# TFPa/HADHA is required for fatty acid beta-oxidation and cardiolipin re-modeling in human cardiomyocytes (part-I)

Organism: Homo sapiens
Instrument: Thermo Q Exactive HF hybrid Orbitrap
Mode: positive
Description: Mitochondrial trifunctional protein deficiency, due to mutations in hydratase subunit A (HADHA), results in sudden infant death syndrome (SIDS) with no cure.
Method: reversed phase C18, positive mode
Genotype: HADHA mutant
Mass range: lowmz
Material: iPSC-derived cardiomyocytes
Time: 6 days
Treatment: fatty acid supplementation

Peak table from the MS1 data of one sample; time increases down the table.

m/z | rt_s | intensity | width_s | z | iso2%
334.8370 | 650 | 5.5e4 | 4 | - | -
188.0614 | 650 | 5.1e4 | 6 | - | -
172.1526 | 650 | 4.9e4 | 8 | - | -
220.0511 | 650 | 1.5e5 | 2 | - | -
243.0193 | 650 | 1.3e5 | 13 | - | -
297.2900 | 650 | 1.2e5 | 8 | - | -
165.1135 | 650 | 6.3e4 | 7 | - | -
178.1227 | 650 | 4.9e4 | 2 | - | -
200.1919 | 650 | 1.4e5 | 9 | - | -
381.2967 | 650 | 1.3e5 | 28 | - | -
449.3368 | 650 | 4.9e4 | 3 | - | -
149.0162 | 651 | 2.3e5 | 4 | - | -
214.1119 | 651 | 2.1e5 | 5 | - | -
158.0962 | 651 | 1.3e5 | 10 | - | -
217.0976 | 651 | 9.2e4 | 9 | - | -
136.0216 | 651 | 5.3e4 | 5 | - | -
160.0145 | 651 | 4.8e4 | 4 | - | -
142.9963 | 651 | 1.9e5 | 6 | - | -
210.3123 | 652 | 1.9e5 | 4 | - | -
228.2324 | 652 | 7.1e4 | 14 | - | -
312.7822 | 652 | 5.2e4 | 10 | - | -
214.0323 | 652 | 1.8e5 | 9 | - | -
163.1367 | 652 | 7.9e4 | 5 | - | -
130.0499 | 652 | 5.1e4 | 7 | - | -
284.9446 | 652 | 4.7e4 | 4 | - | -
217.9693 | 653 | 1.8e5 | 13 | - | -
335.8685 | 653 | 7.7e4 | 4 | - | -
284.9103 | 653 | 6.1e4 | 14 | - | -
196.1798 | 653 | 1.8e5 | 6 | - | -
232.1140 | 653 | 8.4e4 | 22 | - | -
294.9391 | 653 | 5.4e4 | 4 | - | -
226.2167 | 654 | 2.1e5 | 11 | - | -
928.8307 | 654 | 2.1e5 | 4 | 1 | -
933.7867 | 654 | 1.8e5 | 2 | 1 | -
362.0174 | 654 | 1.3e5 | 4 | - | -
372.7380 | 654 | 1.3e5 | 5 | - | -
188.0613 | 654 | 7.3e4 | 8 | - | -
157.1698 | 654 | 6.6e4 | 4 | - | -
380.2937 | 654 | 6.1e4 | 4 | - | -
273.5480 | 654 | 4.8e4 | 8 | - | -
172.1526 | 654 | 4.8e4 | 4 | - | -
415.2112 | 654 | 2.1e5 | 6 | - | -
954.8462 | 654 | 1.5e5 | 3 | 1 | -
239.1486 | 654 | 1.3e5 | 7 | - | -
959.8021 | 654 | 7.7e4 | 3 | - | -
430.2434 | 654 | 7.4e4 | 3 | - | -
146.0634 | 654 | 6.5e4 | 5 | - | -
764.5734 | 654 | 6.1e4 | 4 | - | -
140.1434 | 654 | 5.9e4 | 9 | - | -
279.1871 | 654 | 5.3e4 | 3 | - | -
342.1676 | 655 | 1.7e5 | 4 | - | -
160.0143 | 655 | 1.3e5 | 3 | - | -
179.1432 | 655 | 9.2e4 | 9 | - | -
165.9254 | 655 | 4.7e4 | 3 | - | -
220.0511 | 655 | 1.5e5 | 3 | - | -
167.1541 | 655 | 1.0e5 | 8 | - | -
332.8402 | 655 | 6.2e4 | 7 | - | -
266.1472 | 655 | 5.6e4 | 2 | - | -
214.9520 | 656 | 1.8e5 | 5 | - | -
252.0455 | 656 | 1.8e5 | 4 | - | -
213.2320 | 656 | 1.8e5 | 5 | - | -
136.0618 | 656 | 6.6e4 | 23 | - | -
140.9035 | 656 | 4.6e4 | 4 | - | -
315.2102 | 656 | 1.5e5 | 4 | - | -
214.0698 | 657 | 2.4e5 | 4 | - | -
210.3151 | 657 | 1.6e5 | 11 | - | -
184.1444 | 657 | 1.4e5 | 6 | - | -
218.1514 | 657 | 1.2e5 | 4 | - | -
533.4422 | 657 | 7.2e4 | 9 | - | -
229.1087 | 657 | 6.6e4 | 8 | - | -
130.1863 | 657 | 5.9e4 | 5 | - | -
449.3371 | 657 | 5.7e4 | 4 | - | -
282.1674 | 657 | 1.3e5 | 4 | - | -
138.9066 | 657 | 1.2e5 | 3 | - | -
199.1827 | 657 | 7.8e4 | 2 | - | -
177.0215 | 657 | 4.8e4 | 3 | - | -
224.2007 | 657 | 2.3e5 | 20 | - | -
139.0478 | 657 | 1.6e5 | 4 | - | -
297.2899 | 657 | 1.4e5 | 4 | - | -
465.3764 | 657 | 1.3e5 | 3 | - | -
241.2222 | 657 | 6.5e4 | 5 | - | -
186.1856 | 657 | 6.2e4 | 3 | - | -
141.9587 | 658 | 6.0e4 | 3 | - | -
448.3500 | 658 | 1.2e5 | 7 | - | -
172.2060 | 658 | 7.0e4 | 4 | - | -
334.8369 | 658 | 5.8e4 | 6 | - | -
420.8849 | 658 | 5.8e4 | 4 | - | -
276.1983 | 658 | 5.5e4 | 2 | - | -
214.0703 | 659 | 2.2e5 | 5 | - | -
195.1859 | 659 | 1.2e5 | 3 | - | -
184.9857 | 659 | 7.2e4 | 5 | - | -
258.1153 | 659 | 5.4e4 | 4 | - | -
140.9036 | 660 | 1.2e5 | 2 | - | -
357.1474 | 660 | 5.2e4 | 5 | - | -
214.1479 | 660 | 1.9e5 | 7 | - | -
214.1120 | 660 | 1.7e5 | 5 | - | -
138.9066 | 660 | 1.3e5 | 3 | - | -
214.9530 | 660 | 2.3e5 | 3 | - | -
132.1657 | 660 | 2.1e5 | 4 | - | -
217.9660 | 660 | 1.5e5 | 3 | - | -
